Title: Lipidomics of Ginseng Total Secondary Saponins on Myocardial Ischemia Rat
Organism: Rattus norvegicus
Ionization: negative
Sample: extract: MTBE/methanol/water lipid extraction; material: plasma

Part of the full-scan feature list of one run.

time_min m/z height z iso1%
23.39 885.552 1.9e3 - -
23.41 894.547 3.3e3 - -
23.43 830.562 1.8e3 - -
23.50 836.567 2.1e3 - -
23.56 736.481 1.3e3 - -
23.57 850.562 2.1e3 - -
23.59 859.693 1.2e3 - -
23.61 895.550 1.1e3 - -
23.63 831.597 2.2e3 - -
23.63 837.570 1.3e3 - -
23.65 830.562 1.2e3 - -
23.68 855.583 2.4e3 - -
23.74 885.551 1.6e3 - -
23.74 601.394 1.1e3 - -
23.90 555.304 1.4e3 - -
